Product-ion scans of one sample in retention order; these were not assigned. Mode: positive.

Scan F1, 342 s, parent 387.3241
strong (>30%): 324.3268
medium (5-30%): 81.0730 97.0696 109.1011 112.0770 153.1337 163.1542 181.1557 277.1725 325.3318

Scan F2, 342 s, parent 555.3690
strong (>30%): 211.1351 357.1932 409.2921
medium (5-30%): 239.1617 313.1013 358.1935 385.2203 404.7395 410.2964 451.2437

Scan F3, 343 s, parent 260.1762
strong (>30%): 147.0687 175.0684 186.0574 258.1446
medium (5-30%): 146.0579 176.0584 176.1441 189.0792 202.1009 212.1076

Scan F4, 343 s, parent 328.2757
strong (>30%): 326.2479
medium (5-30%): 159.0736 172.0790 179.0235 184.0753 186.0954 245.1029 255.1261 273.1400 326.3774

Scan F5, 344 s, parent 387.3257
strong (>30%): 324.3264 325.3294
medium (5-30%): 83.0882 93.0676 107.0885 135.1218 136.1189 163.1510 171.1384 181.1565

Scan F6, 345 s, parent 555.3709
strong (>30%): 187.0600 211.1297 357.1872 409.2911
medium (5-30%): 239.1661 313.0937 358.1940 385.2136 410.3026 411.2006

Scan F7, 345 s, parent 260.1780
strong (>30%): 175.0650
medium (5-30%): 116.9742 146.0611 147.0630 163.1459 176.0662 186.0587 187.0600 188.0726 244.1657

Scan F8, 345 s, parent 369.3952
strong (>30%): 324.3263
medium (5-30%): 267.2664 285.1775 310.3194 325.3330 326.3362 333.2232 352.2551
weak (<5%): 121.0697 175.0630

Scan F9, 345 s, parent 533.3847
strong (>30%): 153.1293 163.1499 171.1361 181.1600 199.1697
medium (5-30%): 81.0730 83.0882 125.1020 135.1184 164.1553

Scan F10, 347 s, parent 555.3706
strong (>30%): 211.1326 357.1920 385.2209 409.2910 410.2981
medium (5-30%): 187.0582 239.1573 313.0960 396.2950 411.2055

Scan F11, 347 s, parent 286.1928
strong (>30%): 175.0641 186.0561
medium (5-30%): 146.0628 147.0722 174.0525 176.0733 188.0688 200.0777 202.0841 284.1988

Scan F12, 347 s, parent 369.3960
strong (>30%): 324.3287
medium (5-30%): 158.1053 194.0902 325.3309 369.3915
weak (<5%): 176.0680 273.1863 286.1686 366.3174 367.2470

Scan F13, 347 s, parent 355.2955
strong (>30%): 94.0664 159.0734 172.0831 173.0816 186.0828 187.0164 199.0947 215.1259 324.3358 327.2119

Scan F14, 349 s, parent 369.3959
strong (>30%): 324.3272 325.3354
medium (5-30%): 163.1457 181.1617 265.1447 267.2662 326.3402 340.3229 351.3103 367.2448

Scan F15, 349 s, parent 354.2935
strong (>30%): 146.0654 159.0657 172.0806 173.0782 185.0851 186.0949 352.2638
medium (5-30%): 160.0748 174.0775 184.0903

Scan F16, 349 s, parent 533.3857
strong (>30%): 153.1292 163.1487 171.1401 181.1584 199.1708
medium (5-30%): 111.0858 135.1186 154.1324 182.1633 200.1752

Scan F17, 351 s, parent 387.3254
strong (>30%): 135.1189 153.1282 163.1483 324.3266
medium (5-30%): 69.0768 83.0871 107.0884 121.1049 181.1584 325.3367

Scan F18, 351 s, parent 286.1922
strong (>30%): 147.0678 175.0688 186.0610 188.0719
medium (5-30%): 118.0660 146.0610 163.0565 174.0590 176.0704 200.0729

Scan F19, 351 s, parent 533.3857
strong (>30%): 135.1191 153.1291 163.1502 171.1398 181.1607 199.1720
medium (5-30%): 97.1082 121.1079 154.1337 182.1627

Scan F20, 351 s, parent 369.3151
strong (>30%): 324.3266
medium (5-30%): 302.2053 325.3318
weak (<5%): 136.1264 352.3152 355.2404

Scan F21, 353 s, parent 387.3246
strong (>30%): 324.3275 325.3302
medium (5-30%): 135.1170 153.1307 182.1586 186.0504 245.1131 267.2667 284.3066 372.2584

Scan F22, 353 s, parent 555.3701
strong (>30%): 211.1298 357.1891 385.2179 409.2964 410.2957
medium (5-30%): 239.1679 283.2651 358.1955 411.2932 535.3280

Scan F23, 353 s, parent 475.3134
strong (>30%): 251.0495 307.1112 363.1694
medium (5-30%): 147.1187 175.0210 175.1391 197.0676 249.0606 365.1476 475.3193

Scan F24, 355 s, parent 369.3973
strong (>30%): 324.3282
medium (5-30%): 70.0656 93.0677 167.0442 173.0785 265.1451 325.3322
weak (<5%): 137.1396

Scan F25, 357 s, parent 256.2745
strong (>30%): 107.0867 119.1002 123.1122 145.1350 147.0688 149.1321 158.1615 171.1052 186.0590 200.2026

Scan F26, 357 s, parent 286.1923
strong (>30%): 175.0633 186.0555 188.0717
medium (5-30%): 146.0657 147.0711 162.0595 187.0549 189.0744 198.0978 200.0721

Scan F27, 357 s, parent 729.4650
strong (>30%): 307.1196 315.1002 419.2284 437.3113 438.3346 531.2644
medium (5-30%): 239.1576 363.1743 559.2797 584.3727

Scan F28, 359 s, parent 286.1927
strong (>30%): 175.0661 186.0570
medium (5-30%): 147.0706 157.0495 172.0771 176.0724 187.0624 188.0704 201.0786 202.0831

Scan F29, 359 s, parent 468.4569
strong (>30%): 368.3528
medium (5-30%): 72.0915 85.0990 93.0678 102.0876 185.1735 245.2331 311.2977 312.2943 328.3331

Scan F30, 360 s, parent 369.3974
strong (>30%): 324.3259
medium (5-30%): 109.1080 159.0769 245.2331 283.1902 325.3288
weak (<5%): 326.3175

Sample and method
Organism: Pseudomonas aeruginosa
MS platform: microTOF LC
Study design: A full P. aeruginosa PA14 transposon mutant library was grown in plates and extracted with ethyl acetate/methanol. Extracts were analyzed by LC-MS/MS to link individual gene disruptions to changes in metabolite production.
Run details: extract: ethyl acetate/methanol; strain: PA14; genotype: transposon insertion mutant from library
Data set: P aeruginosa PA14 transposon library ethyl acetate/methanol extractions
